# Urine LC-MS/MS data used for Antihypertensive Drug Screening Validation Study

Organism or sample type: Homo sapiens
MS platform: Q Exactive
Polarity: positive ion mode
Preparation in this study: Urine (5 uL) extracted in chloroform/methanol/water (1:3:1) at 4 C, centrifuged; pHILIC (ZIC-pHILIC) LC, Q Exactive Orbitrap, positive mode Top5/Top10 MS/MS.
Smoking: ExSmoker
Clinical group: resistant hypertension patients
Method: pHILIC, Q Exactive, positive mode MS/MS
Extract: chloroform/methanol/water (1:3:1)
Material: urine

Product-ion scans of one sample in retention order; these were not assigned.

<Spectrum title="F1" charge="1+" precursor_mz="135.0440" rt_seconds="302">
<x>53.0390 59.0494 63.0227 71.0492 92.0255 95.0496 125.0600 135.0438</x>
<relInt>29 6 3 5 33 5 5 100</relInt>
</Spectrum>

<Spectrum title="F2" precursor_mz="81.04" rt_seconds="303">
<x>53.9978 54.0343</x>
<relInt>28 100</relInt>
</Spectrum>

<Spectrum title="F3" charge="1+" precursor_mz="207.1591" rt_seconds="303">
<x>55.0543 57.0703 79.0540 89.0597 104.0571 124.0422 132.0523 133.0860 151.0960 165.1131</x>
<relInt>21 33 25 100 17 16 27 19 15 22</relInt>
</Spectrum>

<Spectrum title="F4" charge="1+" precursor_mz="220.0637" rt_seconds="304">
<x>56.0498 74.0239 80.0492 81.0572 84.0443 88.0391 112.0394 130.0498 178.0543 187.8833</x>
<relInt>44 2 4 4 50 100 8 93 6 5</relInt>
</Spectrum>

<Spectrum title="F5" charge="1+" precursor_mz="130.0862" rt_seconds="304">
<x>56.0500 57.0338 58.0656 72.0991 84.0446 84.0803 85.0287 88.0394 112.0761 130.0869</x>
<relInt>40 33 7 4 72 22 100 18 42 100</relInt>
</Spectrum>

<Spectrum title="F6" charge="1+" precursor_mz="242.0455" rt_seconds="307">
<x>91.0536 115.8864 139.0239 152.0320 201.0077</x>
<relInt>4 4 22 100 28</relInt>
</Spectrum>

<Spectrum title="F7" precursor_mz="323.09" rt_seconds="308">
<x>62.9294 103.0543 131.0489 169.8722 187.8828 210.9007 229.0154 276.8144 289.0385 299.8327</x>
<relInt>30 12 23 3 100 10 7 51 24 28</relInt>
</Spectrum>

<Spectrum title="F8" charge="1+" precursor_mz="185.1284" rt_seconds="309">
<x>69.0336 70.0651 98.0602 100.0756 125.1078 126.0917 143.1187 149.0420 167.0538 185.1291</x>
<relInt>5 15 60 5 16 100 7 3 3 23</relInt>
</Spectrum>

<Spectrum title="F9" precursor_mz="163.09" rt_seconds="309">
<x>55.0545 61.0110 65.0055 75.0265 82.0656 87.0266 98.0604 101.0417 129.0363 146.0637</x>
<relInt>77 43 26 11 28 33 29 42 31 100</relInt>
</Spectrum>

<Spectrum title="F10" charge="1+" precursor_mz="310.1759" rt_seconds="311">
<x>83.0600 84.0445 85.0286 91.0543 129.0654 130.0501 136.0753 147.0767 248.0909 265.1200</x>
<relInt>8 69 34 47 14 100 14 13 8 13</relInt>
</Spectrum>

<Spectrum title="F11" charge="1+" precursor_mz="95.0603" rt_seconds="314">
<x>53.9978 54.0343 68.0497 95.0601</x>
<relInt>100 59 4 26</relInt>
</Spectrum>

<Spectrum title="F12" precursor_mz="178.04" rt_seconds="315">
<x>55.0548 58.0656 65.0059 71.9901 114.0368 114.0911 119.0523 178.0363</x>
<relInt>25 4 4 100 91 47 13 4</relInt>
</Spectrum>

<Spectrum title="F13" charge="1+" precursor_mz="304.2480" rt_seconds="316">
<x>53.0025 55.0544 69.0700 71.0492 83.0852 85.0286 111.1164 130.0658 170.0592 199.1687</x>
<relInt>5 11 79 2 4 3 100 5 2 12</relInt>
</Spectrum>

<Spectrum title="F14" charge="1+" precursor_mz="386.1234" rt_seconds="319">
<x>55.0543 71.9902 107.0489 114.0371 119.0523 130.0503 133.0656 178.0362 193.0868 212.0229</x>
<relInt>18 55 5 84 7 5 19 100 6 8</relInt>
</Spectrum>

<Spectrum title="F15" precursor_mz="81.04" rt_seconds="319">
<x>53.9978 54.0343 72.9585</x>
<relInt>38 100 2</relInt>
</Spectrum>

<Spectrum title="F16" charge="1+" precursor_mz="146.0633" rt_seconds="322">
<x>55.0544 61.0109 62.9295 65.0060 75.0266 82.0654 87.0265 98.0601 101.0424 146.0638</x>
<relInt>100 41 15 32 9 40 27 19 23 12</relInt>
</Spectrum>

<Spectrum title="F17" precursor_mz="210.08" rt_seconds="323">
<x>53.0391 59.0495 92.0254 95.0488 117.0909 121.0283 135.0440 150.0551 193.1428 210.0775</x>
<relInt>10 24 12 4 5 7 100 6 4 4</relInt>
</Spectrum>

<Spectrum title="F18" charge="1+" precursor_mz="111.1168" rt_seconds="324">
<x>53.0023 55.0547 69.0700 83.0600</x>
<relInt>9 27 100 9</relInt>
</Spectrum>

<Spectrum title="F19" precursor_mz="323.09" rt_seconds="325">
<x>62.9295 103.0537 123.0445 131.0490 149.0593 187.8829 229.0186 276.8145 289.0376 299.8311</x>
<relInt>27 30 6 44 11 100 14 69 52 27</relInt>
</Spectrum>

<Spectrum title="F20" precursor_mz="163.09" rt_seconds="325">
<x>55.0545 61.0109 65.0061 81.0337 82.0654 87.0264 98.0604 101.0416 129.0361 146.0636</x>
<relInt>74 34 23 11 36 38 23 31 21 100</relInt>
</Spectrum>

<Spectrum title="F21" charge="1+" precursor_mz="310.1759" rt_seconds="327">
<x>83.0601 84.0446 85.0287 91.0545 129.0655 130.0502 136.0755 147.0770 248.0912 265.1163</x>
<relInt>6 70 18 43 14 100 14 11 7 13</relInt>
</Spectrum>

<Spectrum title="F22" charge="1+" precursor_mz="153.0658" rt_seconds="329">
<x>53.0389 80.0491 81.0696 84.0445 87.0634 92.0498 108.0443 121.0395 153.0665</x>
<relInt>7 8 9 6 11 62 30 7 100</relInt>
</Spectrum>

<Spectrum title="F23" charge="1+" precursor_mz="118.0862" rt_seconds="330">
<x>53.0389 58.0652 72.0445 76.0755 100.0755 118.0859</x>
<relInt>7 100 5 56 45 12</relInt>
</Spectrum>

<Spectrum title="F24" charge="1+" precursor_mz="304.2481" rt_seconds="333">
<x>53.0028 55.0547 69.0699 83.0858 111.1163 130.0647 199.1686</x>
<relInt>7 12 78 3 100 6 12</relInt>
</Spectrum>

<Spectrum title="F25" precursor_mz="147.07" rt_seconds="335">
<x>55.0547 56.0578 64.9274 105.9532 123.9649</x>
<relInt>2 2 100 5 87</relInt>
</Spectrum>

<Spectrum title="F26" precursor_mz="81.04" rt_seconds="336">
<x>53.9979 54.0340 73.0656</x>
<relInt>34 100 2</relInt>
</Spectrum>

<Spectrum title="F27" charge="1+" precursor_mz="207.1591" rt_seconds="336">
<x>55.0543 57.0702 79.0540 89.0597 101.0965 124.0423 124.0868 143.0522 151.0961 165.1132</x>
<relInt>18 37 20 100 17 14 12 11 13 11</relInt>
</Spectrum>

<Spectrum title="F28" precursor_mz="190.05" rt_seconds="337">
<x>84.0811 89.0389 98.0602 116.0499 130.0659 134.0597 149.0229 162.0553 172.0966 190.0489</x>
<relInt>4 15 4 26 18 5 20 100 4 50</relInt>
</Spectrum>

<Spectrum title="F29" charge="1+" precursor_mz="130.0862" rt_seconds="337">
<x>56.0498 57.0337 58.0655 71.9067 84.0446 84.0810 85.0286 88.0393 112.0758 130.0867</x>
<relInt>8 23 7 3 28 26 100 6 58 97</relInt>
</Spectrum>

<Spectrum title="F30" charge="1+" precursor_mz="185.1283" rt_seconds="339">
<x>69.0337 70.0650 98.0601 100.0757 125.1076 126.0916 143.1184 167.0539 185.1289</x>
<relInt>7 14 63 6 18 100 10 2 24</relInt>
</Spectrum>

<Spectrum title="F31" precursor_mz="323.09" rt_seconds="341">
<x>62.9290 103.0548 123.0445 131.0494 149.0593 187.8831 229.0154 276.8149 289.0385 299.8329</x>
<relInt>34 42 13 56 15 100 18 58 78 27</relInt>
</Spectrum>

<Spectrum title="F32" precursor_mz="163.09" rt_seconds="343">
<x>55.0544 61.0109 65.0059 82.0654 87.0265 98.0599 101.0417 121.0282 129.0363 146.0635</x>
<relInt>85 38 29 28 45 35 32 21 25 100</relInt>
</Spectrum>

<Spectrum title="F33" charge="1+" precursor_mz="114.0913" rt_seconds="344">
<x>55.0544 58.0291 58.0652 69.0700 70.0652 79.0539 86.0598 86.0711 96.0810 114.0913</x>
<relInt>1 4 1 1 12 3 4 1 1 100</relInt>
</Spectrum>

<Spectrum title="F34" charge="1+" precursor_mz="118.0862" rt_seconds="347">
<x>53.0023 53.0390 58.0653 72.0445 76.0755 100.0755 118.0860</x>
<relInt>2 7 100 7 60 48 13</relInt>
</Spectrum>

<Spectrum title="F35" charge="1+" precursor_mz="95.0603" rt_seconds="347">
<x>53.9978 54.0343 67.0289 68.0497 95.0602</x>
<relInt>100 78 2 10 50</relInt>
</Spectrum>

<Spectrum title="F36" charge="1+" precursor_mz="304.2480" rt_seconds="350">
<x>53.0023 55.0544 69.0701 111.1165 130.0648 199.1685</x>
<relInt>5 10 66 100 7 12</relInt>
</Spectrum>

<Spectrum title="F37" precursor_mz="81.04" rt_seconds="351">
<x>53.9979 54.0343</x>
<relInt>41 100</relInt>
</Spectrum>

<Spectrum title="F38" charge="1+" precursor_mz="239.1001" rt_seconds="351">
<x>64.9274 84.9439 105.0335 130.0869 151.0837 191.8784 193.1325 194.0420 239.0991</x>
<relInt>6 5 8 14 11 31 11 27 100</relInt>
</Spectrum>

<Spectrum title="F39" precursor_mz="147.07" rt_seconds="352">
<x>64.9274 102.0547 105.9540 123.9649</x>
<relInt>100 4 5 97</relInt>
</Spectrum>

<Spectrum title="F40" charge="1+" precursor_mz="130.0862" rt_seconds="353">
<x>56.0498 57.0337 58.0655 84.0447 84.0812 85.0286 88.0393 112.0757 130.0866</x>
<relInt>9 16 4 27 29 86 4 64 100</relInt>
</Spectrum>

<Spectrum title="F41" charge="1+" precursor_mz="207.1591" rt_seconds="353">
<x>55.0543 57.0702 79.0539 89.0596 101.0965 124.0422 124.0868 133.0860 151.0960 166.0975</x>
<relInt>13 27 17 100 15 13 13 15 16 6</relInt>
</Spectrum>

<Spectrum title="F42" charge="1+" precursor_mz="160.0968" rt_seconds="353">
<x>56.0498 69.0335 70.0650 72.0811 86.0597 98.0601 98.0961 100.0755 142.0865 160.0967</x>
<relInt>11 13 20 10 20 39 84 100 47 79</relInt>
</Spectrum>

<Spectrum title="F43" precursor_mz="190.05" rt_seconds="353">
<x>89.0388 100.0755 116.0496 116.0700 126.0541 134.0596 149.0231 162.0549 190.0511</x>
<relInt>14 2 26 2 3 4 3 100 38</relInt>
</Spectrum>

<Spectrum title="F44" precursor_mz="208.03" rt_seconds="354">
<x>59.0494 89.0596 90.0629 103.0546 106.0651 120.0815 130.0643 147.0803 148.0748 154.9156</x>
<relInt>3 3 2 4 11 11 4 3 100 2</relInt>
</Spectrum>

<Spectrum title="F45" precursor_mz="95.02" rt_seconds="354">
<x>53.9978 54.0344 67.0295 68.0497</x>
<relInt>100 81 3 9</relInt>
</Spectrum>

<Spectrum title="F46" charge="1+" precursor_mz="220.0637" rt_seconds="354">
<x>56.0499 84.0446 88.0394 90.0549 112.0388 130.0502 184.0966 187.8833 196.8826 202.1064</x>
<relInt>41 65 100 35 10 88 9 11 8 18</relInt>
</Spectrum>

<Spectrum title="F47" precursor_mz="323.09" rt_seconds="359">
<x>62.9290 103.0546 131.0494 187.8831 210.9000 229.0186 275.9824 276.8152 289.0382 299.8320</x>
<relInt>28 20 30 100 8 6 4 48 41 25</relInt>
</Spectrum>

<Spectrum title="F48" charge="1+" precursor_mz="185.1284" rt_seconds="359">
<x>69.0336 70.0650 98.0601 100.0758 125.1076 126.0915 143.1186 185.1289</x>
<relInt>6 14 60 5 16 100 9 20</relInt>
</Spectrum>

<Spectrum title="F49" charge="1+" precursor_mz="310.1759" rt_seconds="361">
<x>83.0600 84.0444 91.0543 129.0652 130.0501 136.0751 147.0767 247.1084 248.0901 265.1200</x>
<relInt>6 63 40 13 100 11 11 6 7 13</relInt>
</Spectrum>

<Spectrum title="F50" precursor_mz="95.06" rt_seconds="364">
<x>53.9978 54.0343 67.0295 68.0497 95.0601</x>
<relInt>100 77 3 9 47</relInt>
</Spectrum>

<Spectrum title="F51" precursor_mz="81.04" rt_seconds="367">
<x>53.9978 54.0343</x>
<relInt>33 100</relInt>
</Spectrum>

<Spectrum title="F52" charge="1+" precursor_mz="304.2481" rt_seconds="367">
<x>53.0023 55.0544 69.0701 83.0852 111.1165 130.0644 199.1690 219.1738</x>
<relInt>6 11 69 2 100 3 15 2</relInt>
</Spectrum>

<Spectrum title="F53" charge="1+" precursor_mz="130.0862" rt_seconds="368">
<x>56.0498 57.0337 58.0651 70.0655 84.0445 84.0811 85.0286 95.0496 112.0758 130.0868</x>
<relInt>7 26 20 4 31 41 93 6 87 100</relInt>
</Spectrum>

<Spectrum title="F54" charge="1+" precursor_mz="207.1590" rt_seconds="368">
<x>55.0547 57.0701 89.0596 101.0965 107.0605 107.0699 124.0865 133.0860 151.0960 165.1131</x>
<relInt>20 30 100 17 9 5 17 14 15 22</relInt>
</Spectrum>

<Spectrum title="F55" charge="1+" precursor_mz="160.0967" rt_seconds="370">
<x>69.0336 70.0650 86.0597 96.0810 98.0601 98.0961 100.0755 101.0599 142.0864 160.0966</x>
<relInt>11 20 15 5 36 96 41 5 45 100</relInt>
</Spectrum>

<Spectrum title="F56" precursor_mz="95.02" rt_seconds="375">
<x>53.9978 54.0344 67.0295 68.0497</x>
<relInt>100 72 3 4</relInt>
</Spectrum>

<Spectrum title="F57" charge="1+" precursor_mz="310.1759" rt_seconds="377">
<x>83.0599 84.0445 91.0543 129.0654 130.0501 136.0756 147.0767 247.1080 248.0910 265.1158</x>
<relInt>7 66 44 15 100 13 13 5 7 15</relInt>
</Spectrum>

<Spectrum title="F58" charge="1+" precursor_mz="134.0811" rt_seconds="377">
<x>56.0499 74.0603 88.0394 102.0549 105.0336 134.0818</x>
<relInt>60 100 5 3 8 10</relInt>
</Spectrum>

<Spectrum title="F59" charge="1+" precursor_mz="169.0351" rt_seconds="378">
<x>62.9901 65.0060 73.0106 87.0265 88.0340 89.0420 90.0135 100.0754 105.0366</x>
<relInt>7 11 9 2 19 12 6 15 100</relInt>
</Spectrum>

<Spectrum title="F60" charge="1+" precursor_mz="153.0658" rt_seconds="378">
<x>53.0390 80.0492 87.0635 92.0491 96.0444 108.0443 110.0598 126.0542 140.0337 153.0652</x>
<relInt>5 10 3 48 3 14 13 12 3 100</relInt>
</Spectrum>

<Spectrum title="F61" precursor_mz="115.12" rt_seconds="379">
<x>55.0543 72.0806 74.0596 74.0967 115.1223</x>
<relInt>30 100 5 38 12</relInt>
</Spectrum>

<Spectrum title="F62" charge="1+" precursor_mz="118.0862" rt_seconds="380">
<x>58.0656 59.0731 72.0445 76.0760 100.0755 118.0859</x>
<relInt>100 5 6 57 55 30</relInt>
</Spectrum>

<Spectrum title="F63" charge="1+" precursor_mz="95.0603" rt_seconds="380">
<x>53.9979 54.0344 68.0497 95.0602</x>
<relInt>100 84 3 46</relInt>
</Spectrum>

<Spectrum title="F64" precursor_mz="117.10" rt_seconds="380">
<x>72.0446 74.0965 100.0753 117.1028</x>
<relInt>67 100 75 33</relInt>
</Spectrum>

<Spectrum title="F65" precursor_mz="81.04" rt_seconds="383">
<x>53.9978 54.0343</x>
<relInt>37 100</relInt>
</Spectrum>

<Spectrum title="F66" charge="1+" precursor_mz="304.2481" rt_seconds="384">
<x>53.0025 55.0544 69.0701 111.1165 199.1685</x>
<relInt>6 12 75 100 10</relInt>
</Spectrum>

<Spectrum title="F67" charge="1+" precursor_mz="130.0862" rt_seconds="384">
<x>57.0701 58.0651 70.0650 73.0283 81.9048 84.0445 84.0804 85.0279 112.0759 130.0870</x>
<relInt>6 28 8 6 6 24 57 22 100 79</relInt>
</Spectrum>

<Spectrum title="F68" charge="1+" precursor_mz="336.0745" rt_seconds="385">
<x>91.0543 110.0368 119.0485 133.0641 147.0446 153.0537 177.0557 179.0701 221.0819 239.0919</x>
<relInt>24 6 44 6 39 13 12 27 26 100</relInt>
</Spectrum>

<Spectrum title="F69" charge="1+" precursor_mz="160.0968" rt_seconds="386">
<x>69.0335 70.0651 86.0597 96.0810 98.0602 98.0962 100.0757 124.0750 142.0864 160.0969</x>
<relInt>11 22 14 9 45 96 24 8 52 100</relInt>
</Spectrum>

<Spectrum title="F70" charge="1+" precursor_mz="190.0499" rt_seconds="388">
<x>85.9493 89.0389 99.0850 116.0498 149.0231 162.0550 190.0488</x>
<relInt>3 21 3 24 15 100 60</relInt>
</Spectrum>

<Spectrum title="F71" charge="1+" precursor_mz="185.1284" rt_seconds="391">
<x>69.0335 70.0650 98.0601 100.0755 125.1076 126.0916 143.1184 144.0652 185.1290</x>
<relInt>7 15 61 5 16 100 9 5 26</relInt>
</Spectrum>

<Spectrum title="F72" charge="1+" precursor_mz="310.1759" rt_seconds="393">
<x>83.0601 84.0445 91.0544 129.0656 130.0501 136.0754 147.0770 247.1080 248.0910 265.1166</x>
<relInt>7 73 42 15 100 13 13 6 3 15</relInt>
</Spectrum>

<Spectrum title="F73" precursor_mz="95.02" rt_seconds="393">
<x>53.9978 54.0343 67.0290 68.0497</x>
<relInt>100 81 3 4</relInt>
</Spectrum>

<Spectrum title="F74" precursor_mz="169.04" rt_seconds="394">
<x>62.9900 65.0055 73.0106 87.0265 88.0340 89.0420 90.0135 100.0755 105.0367</x>
<relInt>6 13 7 2 22 8 5 18 100</relInt>
</Spectrum>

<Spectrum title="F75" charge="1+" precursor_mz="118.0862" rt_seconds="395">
<x>58.0652 59.0732 72.0445 76.0755 100.0756 118.0861</x>
<relInt>100 9 7 58 52 50</relInt>
</Spectrum>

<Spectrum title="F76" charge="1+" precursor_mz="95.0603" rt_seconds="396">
<x>53.9979 54.0340 67.0290 68.0497 95.0603</x>
<relInt>100 76 2 3 32</relInt>
</Spectrum>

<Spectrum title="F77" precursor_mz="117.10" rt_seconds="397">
<x>72.0446 74.0965 100.0754 117.1027</x>
<relInt>72 100 78 30</relInt>
</Spectrum>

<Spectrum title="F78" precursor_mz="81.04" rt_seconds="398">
<x>53.9977 54.0343</x>
<relInt>45 100</relInt>
</Spectrum>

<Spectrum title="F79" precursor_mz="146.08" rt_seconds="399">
<x>62.9293 69.0335 86.0603 87.0441 121.9665 122.9695 128.0714</x>
<relInt>38 4 100 5 20 12 3</relInt>
</Spectrum>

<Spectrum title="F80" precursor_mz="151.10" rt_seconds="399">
<x>64.9274 86.0596 87.0634 88.0346 88.8797 89.0596 127.9958 148.0665</x>
<relInt>9 41 100 3 2 2 15 2</relInt>
</Spectrum>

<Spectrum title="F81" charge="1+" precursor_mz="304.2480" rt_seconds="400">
<x>53.0023 55.0545 67.0545 69.0701 83.0852 111.1165 199.1684</x>
<relInt>7 14 2 86 4 100 13</relInt>
</Spectrum>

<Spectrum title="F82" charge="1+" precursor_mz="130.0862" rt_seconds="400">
<x>53.0023 57.0701 58.0651 73.0283 84.0445 84.0811 88.0762 106.0672 112.0758 130.0867</x>
<relInt>5 8 19 5 7 44 5 4 100 64</relInt>
</Spectrum>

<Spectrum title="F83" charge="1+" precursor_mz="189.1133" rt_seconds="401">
<x>64.9274 66.0342 72.0950 84.9113 106.9041 107.0606 148.0870 162.8782 183.2162 189.1128</x>
<relInt>5 46 2 2 5 100 26 3 3 74</relInt>
</Spectrum>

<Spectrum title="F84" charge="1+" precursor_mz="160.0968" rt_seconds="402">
<x>69.0335 70.0651 86.0606 98.0601 98.0961 100.0758 101.0598 112.0758 142.0865 160.0966</x>
<relInt>10 19 15 50 96 22 5 3 51 100</relInt>
</Spectrum>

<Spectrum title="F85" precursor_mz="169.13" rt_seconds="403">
<x>62.9900 65.0059 73.0104 87.0265 88.0338 89.0422 90.0133 100.0755 105.0366</x>
<relInt>5 11 8 4 21 8 7 18 100</relInt>
</Spectrum>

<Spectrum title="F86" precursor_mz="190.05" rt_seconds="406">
<x>65.0387 89.0382 108.0635 116.0498 149.0231 162.0552 186.9828 190.0487</x>
<relInt>4 19 5 30 13 100 3 58</relInt>
</Spectrum>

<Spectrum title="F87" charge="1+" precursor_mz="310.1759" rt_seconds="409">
<x>83.0601 84.0445 85.0287 91.0543 129.0656 130.0502 136.0757 147.0770 248.0911 265.1167</x>
<relInt>5 61 4 38 11 100 16 9 10 8</relInt>
</Spectrum>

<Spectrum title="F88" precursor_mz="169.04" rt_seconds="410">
<x>62.9901 65.0054 73.0105 87.0265 88.0339 89.0421 90.0135 100.0755 105.0366</x>
<relInt>4 10 7 4 19 4 8 20 100</relInt>
</Spectrum>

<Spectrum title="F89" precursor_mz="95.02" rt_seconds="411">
<x>53.9979 54.0344 67.0290 68.0497</x>
<relInt>100 83 3 3</relInt>
</Spectrum>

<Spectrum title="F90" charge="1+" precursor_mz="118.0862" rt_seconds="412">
<x>53.0390 58.0652 59.0731 72.0446 76.0754 100.0755 118.0860</x>
<relInt>2 100 9 10 61 58 56</relInt>
</Spectrum>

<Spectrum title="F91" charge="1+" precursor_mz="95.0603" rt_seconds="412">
<x>53.9979 54.0340 68.0497 95.0603</x>
<relInt>100 74 2 23</relInt>
</Spectrum>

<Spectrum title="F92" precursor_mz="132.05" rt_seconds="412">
<x>58.0656 62.9289 68.8788 88.0762 90.0371 90.0857</x>
<relInt>14 6 6 10 100 7</relInt>
</Spectrum>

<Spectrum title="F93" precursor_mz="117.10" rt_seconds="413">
<x>59.0494 72.0447 74.0965 100.0756 117.1033</x>
<relInt>3 60 100 67 22</relInt>
</Spectrum>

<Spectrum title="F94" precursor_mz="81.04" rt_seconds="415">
<x>53.9978 54.0343</x>
<relInt>38 100</relInt>
</Spectrum>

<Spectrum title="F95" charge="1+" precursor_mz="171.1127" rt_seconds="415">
<x>55.0544 72.0447 84.0445 84.0804 89.0708 105.0367 111.0444 112.0759 125.1078 171.1138</x>
<relInt>13 37 15 11 18 13 13 12 100 61</relInt>
</Spectrum>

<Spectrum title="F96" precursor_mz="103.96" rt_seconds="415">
<x>58.0656 60.0811 62.0602 86.0605</x>
<relInt>17 95 100 32</relInt>
</Spectrum>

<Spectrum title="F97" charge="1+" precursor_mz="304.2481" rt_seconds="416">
<x>53.0027 55.0544 69.0700 111.1164 115.0544 199.1688 201.0536</x>
<relInt>5 13 71 100 10 12 5</relInt>
</Spectrum>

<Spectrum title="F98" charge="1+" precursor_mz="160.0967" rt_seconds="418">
<x>69.0338 70.0651 86.0599 96.0810 98.0603 98.0962 100.0757 124.0763 142.0867 160.0969</x>
<relInt>7 16 11 4 33 100 10 2 34 89</relInt>
</Spectrum>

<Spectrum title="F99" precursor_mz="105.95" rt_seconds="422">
<x>51.0232 52.0268 53.0391 54.0423 78.0424 96.0524</x>
<relInt>12 8 84 100 12 15</relInt>
</Spectrum>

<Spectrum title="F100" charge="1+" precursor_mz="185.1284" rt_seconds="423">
<x>68.0492 70.0650 84.0445 98.0601 125.1065 126.0915 139.1231 144.0651 168.0681 185.1290</x>
<relInt>10 100 26 81 8 86 86 37 16 59</relInt>
</Spectrum>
